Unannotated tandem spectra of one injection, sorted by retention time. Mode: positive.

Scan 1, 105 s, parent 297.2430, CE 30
291.491(88)
284.836(91)
218.498(88)
167.811(100)
132.202(86)
98.343(77)
73.313(73)
62.772(68)

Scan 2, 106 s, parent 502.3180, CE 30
457.387(60)
224.956(51)
193.910(53)
133.102(100)
92.103(67)
88.113(82)
59.061(83)

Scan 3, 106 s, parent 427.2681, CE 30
347.812(42)
342.831(36)
324.326(50)
198.796(40)
184.115(38)
174.100(42)
103.024(32)
92.105(83)
92.100(50)
89.931(34)
72.923(30)
70.045(37)
59.061(100)

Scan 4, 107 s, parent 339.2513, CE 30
301.986(56)
230.089(49)
109.102(78)
92.105(65)
92.101(100)
57.020(40)

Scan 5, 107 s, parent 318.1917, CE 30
259.293(91)
239.919(92)
116.436(86)
98.193(100)
78.324(86)
77.244(87)
71.211(87)
69.318(79)
60.545(71)
58.506(71)
51.841(71)
50.840(83)

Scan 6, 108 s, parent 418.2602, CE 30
403.495(54)
398.657(52)
384.698(57)
216.077(51)
209.118(85)
191.106(100)
135.081(78)
123.155(45)
92.105(98)
92.100(52)
88.113(66)
59.061(96)
54.898(44)

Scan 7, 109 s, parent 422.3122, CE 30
313.274(100)
247.132(61)
124.143(47)
69.071(48)
59.061(54)

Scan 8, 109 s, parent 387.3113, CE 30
198.196(34)
197.907(40)
196.105(31)
194.788(31)
117.095(30)
109.101(39)
95.086(38)
92.102(56)
81.071(44)
75.045(100)
71.086(67)
66.954(35)
59.061(68)
57.071(58)
57.034(87)

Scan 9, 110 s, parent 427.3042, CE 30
427.301(100)
324.325(37)
304.865(34)
296.103(32)
280.332(33)
125.844(31)
93.095(34)
92.101(71)
75.954(35)
59.061(78)

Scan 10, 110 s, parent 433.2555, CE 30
186.611(21)
168.472(20)
121.641(17)
116.726(20)
79.786(20)
61.908(19)
59.061(100)
54.507(18)
52.351(17)

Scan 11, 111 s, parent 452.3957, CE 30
280.299(71)
176.085(54)
92.103(100)
89.061(91)

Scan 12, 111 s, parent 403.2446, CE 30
336.387(18)
266.277(18)
59.061(100)
58.965(16)

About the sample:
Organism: Homo sapiens
Instrument: Thermo Q Exactive Orbitrap
This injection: strain: A375; material: melanoma cells; extract: methanol; method: positive ion mode, C18 reversed phase; chromatography: Reversed phase; Phenomenex Kinetex C18 (30 x 2.1mm,1.7 um)
Title: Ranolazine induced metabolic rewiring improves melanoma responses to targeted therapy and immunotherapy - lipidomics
